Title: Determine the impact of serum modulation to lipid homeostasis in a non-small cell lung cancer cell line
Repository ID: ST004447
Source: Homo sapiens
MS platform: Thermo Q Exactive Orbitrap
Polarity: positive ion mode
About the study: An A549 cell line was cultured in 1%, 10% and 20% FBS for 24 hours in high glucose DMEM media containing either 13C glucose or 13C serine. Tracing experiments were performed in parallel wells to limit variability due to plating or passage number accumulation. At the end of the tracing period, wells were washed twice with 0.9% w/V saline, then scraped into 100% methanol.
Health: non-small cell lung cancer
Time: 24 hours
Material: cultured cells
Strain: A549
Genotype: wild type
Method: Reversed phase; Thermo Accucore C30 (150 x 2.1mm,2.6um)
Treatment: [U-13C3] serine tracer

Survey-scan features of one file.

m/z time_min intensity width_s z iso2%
227.022 19.07 9.1e4 9 - -
1073.306 19.07 8.5e4 6 - -
369.428 19.07 8.4e4 6 - -
622.649 19.08 4.2e5 7 1 -
816.588 19.08 2.9e5 12 1 -
364.261 19.08 1.9e5 6 - -
730.532 19.08 1.7e5 53 - -
333.299 19.08 1.3e5 8 - -
541.291 19.08 1.1e5 5 - -
899.255 19.08 9.8e4 5 - -
465.216 19.08 8.3e4 14 - -
424.363 19.08 7.9e4 5 - -
587.540 19.09 2.7e5 8 1 -
773.527 19.09 1.2e5 2 - -
300.061 19.09 1.0e5 2 - -
461.446 19.09 1.0e5 15 - -
357.066 19.09 1.0e5 26 - -
773.577 19.10 2.7e5 7 - -
772.524 19.10 1.4e5 5 - -
605.622 19.11 2.3e5 7 1 -
700.572 19.11 1.8e5 25 - -
538.145 19.11 1.1e5 18 - -
470.259 19.11 9.8e4 14 - -
477.478 19.12 2.5e5 30 - -
664.527 19.12 1.6e5 11 - -
541.483 19.12 1.4e5 3 - -
1036.262 19.12 1.2e5 26 - -
269.189 19.12 1.2e5 25 - -
847.641 19.12 1.1e5 12 - -
301.179 19.12 8.9e4 4 - -
579.438 19.13 3.9e5 6 1 -
874.310 19.13 3.1e5 5 1 -
719.546 19.13 1.7e5 4 - -
896.295 19.13 1.2e5 5 - -
914.663 19.13 1.2e5 22 - -
378.212 19.13 9.2e4 12 - -
891.337 19.13 3.0e5 5 - -
392.292 19.13 1.5e5 5 - -
758.546 19.13 1.4e5 9 - -
696.650 19.13 1.1e5 8 - -
703.624 19.13 1.0e5 3 - -
790.513 19.14 2.0e5 6 - -
1309.063 19.14 1.4e5 6 1 -
310.143 19.14 1.2e5 19 - -
613.547 19.14 1.1e5 4 - -
906.672 19.14 1.0e5 7 - -
240.232 19.14 8.9e4 16 - -
690.543 19.14 7.9e4 3 - -
670.562 19.15 2.9e5 14 1 -
361.273 19.15 1.6e5 6 - -
639.495 19.15 1.3e5 6 - -
1313.098 19.15 1.1e5 3 - -
1164.287 19.15 9.2e4 13 - -
990.658 19.15 8.5e4 5 - -
605.454 19.16 5.2e5 7 1 -
634.540 19.16 5.0e5 6 1 -
1114.352 19.16 2.8e5 6 1 98
1335.077 19.16 1.9e5 6 1 -
567.499 19.16 1.7e5 6 - -
1155.969 19.16 1.5e5 3 - -
333.299 19.16 1.1e5 16 - -
232.358 19.16 8.6e4 9 - -
848.514 19.16 8.2e4 5 - -
314.277 19.17 2.5e5 8 - -
612.556 19.17 1.7e5 6 - -
699.596 19.17 1.4e5 28 - -
778.231 19.17 1.2e5 35 - -
537.506 19.17 1.0e5 15 - -
715.590 19.17 1.0e5 5 - -
1182.991 19.17 8.6e4 3 - -
804.588 19.18 2.3e5 9 1 -
563.541 19.18 1.7e5 7 - -
801.649 19.18 1.7e5 6 - -
889.652 19.18 1.4e5 9 - -
810.636 19.18 1.0e5 7 - -
614.178 19.18 9.4e4 5 - -
322.186 19.18 9.0e4 7 - -
575.503 19.19 5.4e5 7 1 -
784.560 19.19 4.1e5 13 - -
731.579 19.19 2.3e5 7 - -
665.511 19.19 2.2e5 7 1 -
821.223 19.19 1.1e5 4 - -
709.514 19.19 1.1e5 6 - -
607.459 19.19 9.3e4 5 - -
1361.096 19.19 8.9e4 4 1 -
360.362 19.19 8.7e4 6 - -
631.470 19.20 2.6e5 7 1 -
836.576 19.20 1.7e5 10 - -
798.527 19.20 1.3e5 5 - -
886.629 19.20 1.1e5 5 - -
1181.986 19.20 1.1e5 2 - -
396.420 19.20 9.0e4 4 - -
694.328 19.21 1.3e5 27 - -
841.639 19.21 1.3e5 7 - -
638.572 19.21 1.3e5 7 - -
209.081 19.21 1.1e5 33 - -
541.291 19.21 1.0e5 10 - -
763.415 19.21 9.5e4 12 - -
334.185 19.21 9.3e4 11 - -
818.224 19.22 2.9e5 7 1 51
785.563 19.22 2.1e5 11 - -
686.571 19.22 1.5e5 6 - -
269.153 19.22 1.2e5 34 - -
799.594 19.23 1.3e5 3 - -
750.733 19.23 1.3e5 12 - -
269.190 19.23 8.1e4 3 - -
616.529 19.24 3.1e5 7 1 -
892.669 19.24 2.2e5 15 - -
290.159 19.24 9.4e4 7 - -
332.119 19.24 8.7e4 3 - -
1131.294 19.25 4.9e5 9 1 67
1130.293 19.25 4.2e5 9 - -
799.630 19.25 2.0e5 9 - -
359.258 19.25 1.6e5 5 - -
642.546 19.25 1.2e5 7 - -
439.414 19.25 1.2e5 14 - -
394.197 19.25 1.0e5 3 - -
533.541 19.25 1.0e5 9 - -
283.121 19.26 1.2e5 11 - -
535.502 19.26 1.2e5 12 - -
406.138 19.26 1.1e5 13 - -
861.617 19.26 1.1e5 10 - -
552.553 19.26 1.1e5 7 - -
588.353 19.26 9.8e4 59 - -
798.592 19.27 4.0e5 8 - -
629.550 19.27 2.6e5 6 1 -
496.275 19.27 1.3e5 41 - -
620.585 19.27 1.1e5 4 - -
590.229 19.27 1.1e5 8 - -
1135.292 19.27 1.1e5 5 - -
318.191 19.27 1.0e5 6 - -
598.603 19.28 2.3e5 6 - -
600.520 19.28 2.1e5 27 1 -
798.539 19.28 1.7e5 7 - -
793.702 19.28 1.5e5 7 - -
522.507 19.28 1.2e5 6 - -
588.316 19.28 1.0e5 12 - -
250.038 19.28 9.5e4 15 - -
227.022 19.28 8.7e4 7 - -
776.557 19.29 5.6e5 7 1 -
818.603 19.29 5.2e5 10 - -
816.689 19.29 4.2e5 9 1 -
551.551 19.29 3.6e5 8 - -
792.550 19.29 3.5e5 6 1 79
848.652 19.29 2.8e5 9 1 -
613.555 19.29 2.5e5 7 - -
548.540 19.29 2.3e5 5 - -
456.441 19.29 1.4e5 11 - -
888.443 19.29 1.3e5 28 - -
580.593 19.29 1.2e5 5 - -
319.284 19.29 1.1e5 7 - -
556.296 19.29 1.0e5 4 - -
497.259 19.29 9.5e4 4 - -
852.647 19.30 3.5e5 10 1 -
588.532 19.30 1.4e5 4 - -
847.640 19.30 1.4e5 13 - -
556.442 19.30 1.3e5 19 - -
425.310 19.30 1.0e5 5 - -
450.233 19.30 9.0e4 3 - -
369.351 19.30 8.4e4 3 - -
566.551 19.31 3.7e5 6 1 -
807.634 19.31 2.9e5 7 1 -
350.326 19.31 1.2e5 978 - -
790.092 19.31 1.2e5 8 - -
679.431 19.31 1.1e5 6 - -
824.612 19.32 1.5e5 5 - -
1377.088 19.32 1.2e5 4 - -
596.222 19.32 1.2e5 34 - -
689.197 19.32 1.1e5 18 - -
329.211 19.32 8.9e4 6 - -
798.090 19.33 2.3e5 7 - -
767.633 19.33 2.2e5 12 1 -
904.600 19.33 1.0e5 5 - -
848.514 19.33 7.9e4 5 - -
852.588 19.34 2.7e5 8 1 -
728.602 19.34 1.9e5 17 1 -
778.602 19.34 1.5e5 6 2 -
842.540 19.34 1.5e5 7 - -
896.578 19.34 1.3e5 17 - -
522.204 19.34 1.2e5 18 - -
358.367 19.34 1.1e5 9 - -
614.180 19.34 9.3e4 6 - -
636.556 19.35 4.5e5 14 1 -
811.098 19.35 4.3e5 7 - -
869.559 19.35 3.2e5 9 - -
846.637 19.35 2.5e5 10 - -
813.116 19.35 1.9e5 10 - -
801.558 19.35 1.9e5 14 - -
609.592 19.35 1.6e5 6 - -
851.250 19.35 1.2e5 5 - -
572.307 19.35 1.0e5 8 - -
925.269 19.35 9.4e4 3 - -
878.585 19.35 4.3e5 13 1 -
793.629 19.35 1.8e5 10 - -
801.111 19.35 1.4e5 7 - -
916.678 19.36 3.3e5 12 - -
895.575 19.36 2.9e5 13 - -
1070.327 19.36 2.5e5 5 1 -
1193.910 19.36 1.6e5 5 - -
824.108 19.36 1.4e5 8 - -
613.164 19.36 1.2e5 5 - -
763.415 19.36 1.0e5 6 - -
484.348 19.36 1.0e5 8 - -
424.363 19.36 8.8e4 4 - -
750.733 19.36 8.4e4 4 - -
799.606 19.37 6.2e5 9 2 -
787.104 19.37 3.1e5 5 - -
870.555 19.37 1.4e5 16 - -
868.556 19.38 3.8e5 15 - -
800.555 19.38 3.8e5 13 - -
834.654 19.38 3.3e5 9 - -
631.565 19.38 1.6e5 5 - -
805.357 19.38 1.5e5 3 - -
692.558 19.38 1.3e5 3 - -
557.409 19.38 9.6e4 11 - -
465.216 19.38 9.6e4 37 - -
794.566 19.39 2.6e5 7 - -
200.950 19.39 2.2e5 11 - -
1072.328 19.39 2.0e5 4 - -
579.534 19.39 1.7e5 5 - -
1094.868 19.39 1.4e5 7 - -
200.308 19.39 1.1e5 8 - -
788.386 19.39 1.0e5 6 - -
703.574 19.40 1.6e5 12 - -
804.588 19.41 6.2e5 6 1 29
828.638 19.41 1.5e5 5 - -
250.038 19.41 9.7e4 140 - -
833.649 19.42 5.7e5 12 - -
686.571 19.42 5.1e5 6 1 -
1026.714 19.42 2.4e5 11 - -
730.572 19.42 1.7e5 9 - -
784.528 19.42 1.4e5 7 - -
924.269 19.42 1.2e5 9 - -
645.272 19.42 1.2e5 7 - -
883.250 19.42 1.0e5 6 - -
784.621 19.43 4.9e5 25 1 -
839.233 19.43 2.2e5 5 - -
917.681 19.43 2.1e5 13 - -
577.126 19.43 1.7e5 6 - -
712.587 19.43 1.7e5 5 - -
835.656 19.43 1.5e5 11 - -
357.067 19.43 1.2e5 175 - -
601.522 19.43 1.1e5 13 - -
790.532 19.44 4.4e5 7 1 73
415.127 19.44 3.3e5 35 - -
691.527 19.44 1.7e5 6 - -
419.316 19.44 1.5e5 29 - -
778.232 19.44 1.3e5 19 - -
613.555 19.44 1.3e5 4 - -
760.464 19.44 1.1e5 21 - -
607.457 19.44 9.4e4 6 - -
512.379 19.44 9.3e4 29 - -
815.212 19.45 1.8e5 5 1 84
356.069 19.45 1.6e5 71 - -
972.249 19.45 1.3e5 20 - -
470.260 19.45 1.2e5 133 - -
268.978 19.45 1.2e5 9 - -
359.028 19.45 1.0e5 5 - -
861.272 19.45 9.4e4 3 - -
285.009 19.45 9.2e4 7 - -
884.252 19.45 9.2e4 3 - -
756.552 19.45 8.3e4 5 - -
1100.274 19.45 8.2e4 6 - -
776.557 19.46 4.2e5 8 - -
713.591 19.46 1.2e5 3 - -
519.489 19.46 1.2e5 37 - -
799.181 19.46 1.1e5 6 - -
1036.262 19.46 1.0e5 4 - -
453.238 19.46 9.4e4 5 - -
482.154 19.46 8.7e4 21 - -
822.601 19.47 3.3e5 9 1 64
660.556 19.47 2.0e5 8 1 -
322.077 19.47 1.9e5 155 - -
704.210 19.47 1.5e5 71 - -
730.575 19.47 1.5e5 3 - -
631.566 19.47 1.2e5 3 - -
240.232 19.47 1.1e5 9 - -
415.036 19.47 9.5e4 4 - -
1164.287 19.47 9.0e4 7 - -
397.237 19.47 9.0e4 2 - -
851.252 19.48 1.3e5 34 - -
860.270 19.48 1.1e5 5 - -
484.348 19.48 1.1e5 8 - -
551.631 19.48 1.1e5 10 - -
873.266 19.48 9.8e4 4 - -
596.329 19.48 9.6e4 49 - -
848.513 19.48 8.8e4 8 - -
738.541 19.49 2.1e5 7 - -
413.121 19.49 9.8e4 37 - -
369.428 19.49 7.7e4 16 - -
960.288 19.50 1.4e5 3 - -
804.489 19.50 9.8e4 8 - -
268.263 19.50 8.4e4 3 - -
977.315 19.51 2.5e5 5 1 -
1188.374 19.51 2.2e5 6 - -
641.512 19.51 1.6e5 14 - -
688.551 19.51 1.3e5 5 - -
662.535 19.51 1.3e5 5 - -
248.059 19.51 1.3e5 415 - -
301.180 19.51 9.3e4 31 - -
1189.372 19.52 2.8e5 5 1 67
537.489 19.52 1.4e5 6 - -
750.734 19.52 8.9e4 6 - -
709.514 19.52 8.8e4 3 - -
808.639 19.52 8.4e4 6 - -
283.169 19.52 7.8e4 11 - -
577.480 19.53 2.3e5 5 1 -
684.577 19.53 1.8e5 22 - -
837.683 19.53 1.7e5 13 - -
738.735 19.53 1.4e5 9 - -
849.656 19.53 1.2e5 15 - -
716.200 19.53 1.0e5 32 - -
299.258 19.53 9.1e4 3 - -
796.585 19.54 5.4e5 6 - -
572.524 19.54 3.4e5 6 1 -
798.593 19.54 3.0e5 8 - -
642.546 19.55 3.5e5 8 1 -
385.273 19.55 1.5e5 6 - -
647.501 19.55 1.4e5 8 - -
563.504 19.55 1.3e5 6 - -
1036.261 19.56 1.0e5 33 - -
586.337 19.56 9.3e4 20 - -
645.274 19.56 9.3e4 27 - -
542.391 19.56 8.9e4 19 - -
807.635 19.57 1.9e5 12 - -
586.545 19.57 1.2e5 6 - -
777.621 19.57 4.5e5 25 1 -
624.556 19.57 3.7e5 6 1 -
1204.312 19.57 3.3e5 8 1 104
838.686 19.57 8.8e4 8 - -
325.274 19.57 8.6e4 4 - -
843.656 19.57 8.1e4 10 - -
624.502 19.58 5.2e5 5 1 -
602.566 19.58 2.4e5 5 - -
631.603 19.58 2.2e5 6 1 -
629.513 19.58 1.5e5 6 1 -
607.521 19.58 1.2e5 5 - -
1194.065 19.58 1.2e5 3 1 -
786.638 19.59 2.2e5 26 1 -
348.201 19.59 2.1e5 144 - -
772.275 19.60 5.1e5 6 1 52
714.588 19.60 2.3e5 10 1 -
572.307 19.60 8.1e4 5 - -
783.607 19.60 7.7e4 10 - -
719.544 19.61 1.3e5 15 - -
831.697 19.61 1.2e5 5 - -
764.749 19.61 9.2e4 8 - -
324.238 19.61 8.9e4 16 - -
800.643 19.62 1.6e5 11 - -
908.650 19.62 1.2e5 5 - -
552.572 19.62 8.6e4 6 - -
892.245 19.63 1.6e5 6 - -
893.246 19.63 1.5e5 6 1 -
397.237 19.63 8.3e4 25 - -
685.436 19.65 1.4e5 46 - -
499.368 19.65 7.8e4 11 - -
790.679 19.65 7.7e4 3 - -
322.176 19.66 1.2e5 8 - -
530.312 19.66 9.6e4 22 - -
393.298 19.66 9.4e4 22 - -
497.260 19.66 8.8e4 19 - -
491.374 19.66 8.2e4 5 - -
802.574 19.67 1.5e5 6 - -
776.558 19.68 3.0e5 6 1 -
767.940 19.68 1.4e5 6 2 -
500.469 19.68 1.1e5 8 - -
424.363 19.68 8.8e4 32 - -
477.465 19.68 8.6e4 22 - -
761.654 19.69 4.1e5 11 1 60
505.423 19.69 1.6e5 9 - -
734.739 19.69 1.1e5 10 - -
483.441 19.69 9.7e4 11 - -
666.688 19.69 8.9e4 5 - -
582.593 19.69 7.8e4 5 - -
610.626 19.70 2.6e5 7 1 -
310.311 19.70 1.5e5 7 - -
1282.873 19.70 9.0e4 5 1 86
385.274 19.70 8.7e4 6 - -
829.681 19.71 4.7e5 12 - -
831.689 19.71 1.6e5 11 - -
821.652 19.71 1.6e5 10 - -
1144.347 19.71 1.4e5 5 1 84
798.540 19.71 1.3e5 6 - -
667.528 19.71 9.3e4 6 - -
627.535 19.72 5.4e5 6 1 -
282.279 19.72 1.2e5 9 - -
804.590 19.72 7.8e4 5 - -
665.491 19.73 1.2e5 8 1 -
764.664 19.73 8.3e4 8 - -
1265.847 19.75 1.1e5 6 - -
738.625 19.76 8.9e4 9 - -
694.708 19.77 2.4e5 8 1 -
691.528 19.77 1.7e5 7 1 -
639.476 19.77 1.5e5 8 1 -
329.157 19.77 1.0e5 29 - -
699.663 19.77 9.2e4 5 - -
686.572 19.78 3.6e5 6 1 -
552.516 19.78 1.4e5 6 1 -
535.502 19.78 1.0e5 35 - -
798.602 19.79 2.4e5 7 1 -
